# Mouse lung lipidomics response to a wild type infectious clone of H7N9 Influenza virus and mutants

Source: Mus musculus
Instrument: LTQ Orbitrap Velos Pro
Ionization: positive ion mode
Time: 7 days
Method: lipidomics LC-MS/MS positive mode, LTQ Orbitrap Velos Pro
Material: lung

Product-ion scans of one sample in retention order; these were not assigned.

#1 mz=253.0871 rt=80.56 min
123.104	4
169.053	11
192.996	19
195.091	19
197.094	6
207.196	8
211.001	100
217.193	12
235.206	64
236.078	4

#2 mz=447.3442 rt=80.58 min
99.058	15
141.075	68
148.963	6
289.061	100
307.144	34

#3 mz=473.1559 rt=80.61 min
103.075	18
116.967	17
123.041	6
195.035	100
209.075	6
237.081	36
255.118	4
267.119	7
361.155	12
417.217	19

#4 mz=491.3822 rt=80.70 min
391.385	12
392.405	18
403.268	14
431.419	28
433.445	20
435.357	13
449.873	16
455.258	12
473.399	100
474.373	14

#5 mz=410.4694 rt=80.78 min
216.904	8
311.132	1
350.213	3
351.095	1
352.265	1
374.273	1
375.350	1
392.338	10
393.252	7
410.468	100

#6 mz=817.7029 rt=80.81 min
184.014	100
184.958	23
186.051	9
632.741	6
757.751	10
758.806	5
759.635	7
798.905	9
799.813	48
800.770	11

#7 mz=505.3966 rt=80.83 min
283.138	8
415.428	7
429.383	10
431.429	21
445.339	27
447.275	14
463.303	8
487.530	100
488.418	28
496.992	13

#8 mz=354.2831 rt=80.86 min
103.034	100
175.027	70
336.346	8
337.219	31

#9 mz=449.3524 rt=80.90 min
85.121	23
141.045	88
142.095	62
289.147	36
290.154	100
291.141	99
308.312	24
309.233	34
389.249	26
431.374	88

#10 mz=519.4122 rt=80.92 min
281.130	9
445.365	9
459.235	32
460.358	9
461.303	16
475.360	8
500.578	13
501.435	100
502.363	21
503.224	9

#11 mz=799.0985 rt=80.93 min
100.112	12
146.981	15
184.072	100
185.076	8
314.924	7
429.064	30
593.589	11
657.509	6
739.557	14
740.559	6

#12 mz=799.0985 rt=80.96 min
184.028	25
605.220	23
657.722	21
739.673	100
740.663	46
741.703	25
755.737	32
756.713	17
780.767	42
781.805	83

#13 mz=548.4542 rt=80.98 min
100.112	100
101.115	8
123.081	5
140.850	4
222.116	4
252.159	4
326.362	4

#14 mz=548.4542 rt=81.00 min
306.124	19
449.356	51
475.451	21
488.527	28
490.128	24
512.300	27
513.411	20
529.709	20
530.506	100
531.381	85

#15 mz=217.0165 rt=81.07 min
135.144	11
155.049	52
157.080	73
158.059	31
173.054	100
175.211	31
176.118	15
185.067	14
199.091	80
200.093	13

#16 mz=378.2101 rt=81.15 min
99.031	14
113.065	16
123.138	14
279.294	15
318.217	24
333.182	13
343.252	20
359.347	22
360.266	100
361.317	66

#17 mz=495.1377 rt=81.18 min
259.063	100
327.076	43
383.138	73
439.200	57

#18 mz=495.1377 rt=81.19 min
259.060	100
435.344	5
439.241	47
476.514	7
477.568	12

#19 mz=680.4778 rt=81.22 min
486.921	6
606.506	8
622.475	6
623.548	8
624.517	31
627.052	13
644.770	7
645.709	8
662.459	100
663.423	33

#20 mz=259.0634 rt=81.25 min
144.179	10
157.153	9
185.112	10
199.154	42
203.220	19
215.270	19
217.027	39
231.217	9
241.055	100
242.146	37

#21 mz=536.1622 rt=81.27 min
149.044	58
167.054	14
221.083	11
223.062	10
281.050	77
299.060	100
341.016	9
344.974	25
359.027	14
415.034	39

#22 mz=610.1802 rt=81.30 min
149.044	14
221.083	28
239.093	14
281.050	15
283.262	10
285.008	30
299.060	19
355.068	100
400.982	10
415.034	8

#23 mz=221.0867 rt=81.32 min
102.952	5
104.968	12
116.968	9
118.983	100
132.999	5
161.030	48
179.040	20
221.086	69

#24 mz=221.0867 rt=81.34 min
123.141	8
151.090	7
161.048	43
163.194	21
165.162	16
175.100	19
179.118	12
193.142	10
203.088	100
204.102	11

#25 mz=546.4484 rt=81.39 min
447.301	100
486.253	4
528.466	14
529.430	30

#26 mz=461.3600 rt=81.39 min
100.112	6
149.022	100
181.082	4
255.118	14
269.135	4
387.170	7
461.353	16

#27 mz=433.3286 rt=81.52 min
85.119	33
127.042	64
141.062	65
275.130	95
289.044	100
293.153	30
307.181	29
320.930	71
322.903	52
415.307	25

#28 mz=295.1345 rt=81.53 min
123.071	9
149.093	7
207.101	13
235.150	14
237.069	88
249.226	10
253.112	8
259.154	13
277.193	100
278.116	7

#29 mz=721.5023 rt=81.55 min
184.056	49
475.418	19
575.542	13
591.491	12
623.641	12
661.482	70
663.631	20
675.687	12
703.025	17
703.692	100

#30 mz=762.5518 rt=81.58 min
183.993	38
607.462	9
663.506	100
744.750	6

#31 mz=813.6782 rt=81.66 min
183.992	100
628.593	24
753.584	8
795.718	32

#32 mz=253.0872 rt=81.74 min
100.112	6
108.926	67
109.101	4
116.967	9
126.937	14
132.962	22
150.973	5
168.983	100
195.035	9
211.030	19

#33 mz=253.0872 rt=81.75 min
169.079	11
193.057	15
195.059	22
207.212	6
211.045	100
217.233	13
235.200	58
236.211	5

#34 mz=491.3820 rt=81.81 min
392.347	13
403.318	17
417.266	12
431.321	34
433.285	19
435.169	9
445.371	8
455.289	18
473.363	100
474.307	11

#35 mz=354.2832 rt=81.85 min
103.078	100
175.076	66
336.415	9
337.258	32

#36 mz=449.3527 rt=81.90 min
99.114	20
141.076	82
142.094	63
289.044	37
290.166	79
291.167	100
308.178	30
309.199	37
389.302	26
431.392	81

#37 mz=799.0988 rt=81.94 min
100.112	13
146.981	17
184.072	100
185.077	7
314.920	11
427.067	9
428.064	13
429.062	44
593.587	8
739.553	20

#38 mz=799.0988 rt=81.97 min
184.147	18
411.223	11
657.661	17
739.069	20
739.740	100
740.698	40
741.582	14
755.668	17
780.670	44
781.773	77

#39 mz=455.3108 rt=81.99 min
209.052	15
267.156	19
315.050	30
325.128	32
329.262	23
367.232	18
395.290	45
397.185	15
437.325	100
438.275	30

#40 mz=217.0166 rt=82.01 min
129.048	18
147.077	15
155.049	35
157.046	77
157.951	33
173.015	56
175.079	23
175.892	47
185.083	21
199.047	100

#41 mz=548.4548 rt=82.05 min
95.084	4
100.112	100
101.115	7
117.153	4
306.140	7
326.299	5
406.390	4
502.869	5
541.052	5
548.451	6

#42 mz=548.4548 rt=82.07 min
306.114	13
418.283	13
448.119	21
449.332	36
475.405	12
488.340	21
490.462	29
513.313	14
530.489	100
531.349	57

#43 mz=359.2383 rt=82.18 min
123.019	11
137.066	11
271.186	27
299.129	29
301.224	13
303.143	12
314.221	17
317.074	12
341.232	100
342.273	32

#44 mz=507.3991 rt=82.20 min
445.379	8
447.396	38
448.417	8
449.787	26
461.420	26
462.395	79
471.523	12
488.590	8
489.517	100
490.479	16

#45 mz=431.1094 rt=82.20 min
98.984	100
208.952	43
210.949	19
316.924	5
318.921	4
320.918	7
343.013	4
361.024	6

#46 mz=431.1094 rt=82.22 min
208.963	11
210.949	9
237.076	37
318.928	52
319.990	6
320.941	100
321.909	4
343.057	16
413.350	18

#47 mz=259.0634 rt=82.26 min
157.036	27
175.225	10
199.226	24
201.232	16
203.158	11
217.086	75
231.213	13
240.161	16
241.146	100
242.247	49

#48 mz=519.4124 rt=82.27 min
195.066	10
431.318	9
445.311	14
459.328	24
461.265	20
473.357	9
483.311	9
501.478	100
502.414	15
503.237	13

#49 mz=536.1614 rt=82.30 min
149.044	62
167.054	13
221.083	14
223.062	11
281.049	78
299.060	100
341.016	10
344.974	28
359.027	14
415.034	38

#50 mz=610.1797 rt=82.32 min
149.044	45
221.083	56
239.093	26
281.050	35
283.262	24
285.008	99
299.060	42
355.068	100
400.982	30
418.993	18

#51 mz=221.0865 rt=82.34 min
104.968	4
116.968	2
118.983	32
132.999	2
160.926	2
161.030	28
179.040	8
221.087	100

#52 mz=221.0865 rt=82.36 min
137.089	9
151.092	10
160.999	43
163.092	13
165.063	7
175.106	12
179.001	20
193.175	12
203.098	100
204.116	20

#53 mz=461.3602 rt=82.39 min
100.112	7
149.022	100
181.083	4
255.119	11
269.133	5
387.170	8
461.354	15

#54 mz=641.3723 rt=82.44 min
195.002	37
283.307	18
311.283	12
405.297	12
469.373	17
581.350	29
583.405	32
622.633	26
623.550	100
624.580	28

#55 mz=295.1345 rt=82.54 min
123.149	9
149.185	9
207.064	12
221.184	7
235.122	21
237.103	100
249.287	8
259.279	13
277.221	97
278.264	10

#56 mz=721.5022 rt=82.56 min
184.098	26
573.474	10
591.452	10
597.511	13
623.615	10
647.467	15
661.635	43
663.060	10
703.525	100
704.603	16

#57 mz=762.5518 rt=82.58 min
184.027	41
607.463	9
663.529	100
664.209	5
744.721	8

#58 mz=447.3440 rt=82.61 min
99.086	12
141.087	72
148.963	6
289.081	100
307.135	31

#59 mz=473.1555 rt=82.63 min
103.075	12
116.967	16
123.041	5
195.035	100
209.079	5
237.081	37
255.119	5
296.939	5
361.154	6
417.215	12

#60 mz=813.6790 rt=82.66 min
184.014	100
627.539	4
628.618	27
673.580	4
753.703	8
754.733	6
795.735	37

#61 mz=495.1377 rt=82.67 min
259.063	100
327.076	7
383.138	24
439.200	38

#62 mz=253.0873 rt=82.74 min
100.112	4
108.926	49
116.968	6
126.937	12
132.962	17
150.973	5
168.983	100
195.035	8
211.030	23

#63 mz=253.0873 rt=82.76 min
123.092	5
168.998	9
179.086	5
193.035	17
194.972	21
207.133	7
210.952	100
217.147	16
235.088	68

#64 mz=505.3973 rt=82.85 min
283.085	15
417.300	29
445.295	39
447.322	40
460.305	10
470.420	13
487.406	100
488.465	31
489.114	11
497.053	12

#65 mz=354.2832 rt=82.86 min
103.064	100
175.072	70
336.403	7
337.246	31

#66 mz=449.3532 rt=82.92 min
85.046	24
141.076	74
142.081	56
289.086	42
290.140	81
291.118	100
308.199	31
309.192	30
389.270	24
431.372	85

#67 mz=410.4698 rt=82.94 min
216.962	88
311.283	8
350.244	33
351.289	11
352.366	14
353.201	11
369.291	12
374.283	10
392.339	100
393.357	47

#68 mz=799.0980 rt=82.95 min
100.112	14
120.965	8
146.981	15
164.007	7
184.072	100
185.077	8
314.921	9
428.067	8
429.063	43
739.566	17

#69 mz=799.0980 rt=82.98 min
184.030	15
429.134	13
657.680	28
711.755	16
738.651	13
739.630	97
740.699	48
755.648	13
780.608	39
781.715	100

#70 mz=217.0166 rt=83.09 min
155.051	57
157.159	100
158.041	43
159.146	15
161.150	21
173.068	80
176.013	39
185.090	39
189.202	26
199.210	100

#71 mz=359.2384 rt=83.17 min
211.131	18
247.098	13
271.097	18
285.206	15
299.235	30
301.119	15
314.168	20
317.089	19
341.197	100
342.170	34

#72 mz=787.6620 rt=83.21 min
183.974	100
184.927	6
647.573	4
699.584	4
713.594	5
727.640	15
728.586	6
751.490	4
769.723	55
770.758	6

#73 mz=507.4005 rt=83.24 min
445.451	6
447.313	27
448.427	9
449.678	36
461.297	9
462.350	64
463.268	7
471.453	13
489.441	100
490.368	16

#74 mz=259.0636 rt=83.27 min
156.853	30
173.166	9
175.051	13
189.102	10
199.133	28
216.149	12
217.052	81
231.173	10
241.158	100
242.133	50

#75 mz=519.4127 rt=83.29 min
255.084	9
431.477	11
443.382	9
445.281	18
459.525	21
461.243	29
500.809	20
501.502	100
502.459	19
503.371	11

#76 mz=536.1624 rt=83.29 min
149.044	56
167.055	11
221.083	12
223.062	10
281.050	76
299.060	100
344.975	21
359.027	16
415.035	45
476.868	10

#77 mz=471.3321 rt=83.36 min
270.245	28
271.157	48
330.180	22
331.166	29
341.237	25
383.264	25
397.341	37
411.265	42
453.379	100
454.304	51

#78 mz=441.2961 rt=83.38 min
269.235	27
283.270	30
311.127	24
315.215	28
367.311	22
381.334	45
383.261	27
395.361	19
423.335	100
424.324	43

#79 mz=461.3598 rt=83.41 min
100.112	8
101.115	4
149.022	100
181.082	5
195.098	4
197.077	4
255.119	11
387.166	7

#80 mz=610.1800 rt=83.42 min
149.044	15
221.083	29
239.094	12
281.050	14
283.262	9
285.008	32
299.060	19
355.068	100
400.983	12
415.034	9

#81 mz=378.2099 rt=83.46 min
99.065	16
101.108	13
113.091	14
315.225	14
318.188	35
319.083	19
320.166	15
359.345	32
360.294	100
361.260	59

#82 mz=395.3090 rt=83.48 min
123.151	12
125.068	10
151.141	14
307.220	8
335.240	25
337.306	16
349.278	9
359.409	14
377.389	100
378.321	16

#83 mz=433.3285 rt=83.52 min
98.984	100
149.022	34
208.952	12
210.949	17

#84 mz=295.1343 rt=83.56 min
123.086	7
149.117	8
177.098	7
181.030	7
207.067	10
235.136	10
237.088	98
249.258	7
259.296	13
277.185	100

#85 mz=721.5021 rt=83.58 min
184.078	86
533.472	26
589.419	25
597.562	22
647.352	22
661.597	88
663.503	28
685.749	22
703.662	100
704.663	31

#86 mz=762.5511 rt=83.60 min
184.030	38
577.666	7
607.417	10
663.478	100
744.856	12

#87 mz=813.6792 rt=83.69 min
183.969	100
628.616	22
673.583	5
753.825	6
754.696	5
755.751	4
795.689	40

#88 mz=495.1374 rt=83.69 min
259.063	100
383.138	6
439.201	20

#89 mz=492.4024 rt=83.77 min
433.230	6
447.299	14
448.346	100
475.381	20

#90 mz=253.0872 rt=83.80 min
100.112	5
108.926	63
116.967	9
126.936	13
132.962	21
150.973	5
168.983	100
179.067	4
195.035	7
211.029	19

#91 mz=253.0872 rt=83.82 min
169.017	9
179.203	6
193.024	18
195.019	23
207.257	9
211.001	100
217.188	12
225.227	5
235.162	71
236.067	4

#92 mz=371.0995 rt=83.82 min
116.967	30
195.035	100
268.948	9
285.008	11
310.995	6

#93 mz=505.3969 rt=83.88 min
405.213	9
417.231	20
431.469	15
445.363	25
447.322	24
460.287	9
463.291	8
487.507	100
488.239	24
497.046	18

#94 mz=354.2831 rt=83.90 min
103.058	100
175.045	69
337.225	31

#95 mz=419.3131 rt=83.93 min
85.121	18
127.066	53
148.963	12
261.126	7
275.085	100
289.072	6
293.137	30
359.132	5
363.251	7
401.344	23

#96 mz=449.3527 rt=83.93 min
95.085	21
100.112	16
109.101	26
123.116	23
149.022	24
150.026	23
151.147	12
163.149	11
431.314	12
449.356	100

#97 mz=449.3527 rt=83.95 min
85.117	27
141.027	68
142.074	56
289.089	37
290.120	93
291.095	100
308.203	26
309.241	32
389.272	33
431.360	78

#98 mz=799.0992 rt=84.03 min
184.079	19
657.703	25
711.562	19
738.317	19
739.590	100
740.712	52
755.522	44
756.590	21
780.754	50
781.719	83

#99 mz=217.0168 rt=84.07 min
129.157	13
155.036	46
157.001	100
158.061	19
159.015	19
173.078	75
175.082	23
175.972	42
185.217	15
199.053	76

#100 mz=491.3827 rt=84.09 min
389.386	9
392.255	13
403.370	17
417.246	11
431.333	36
433.315	18
445.542	10
455.261	20
473.331	100
474.280	17
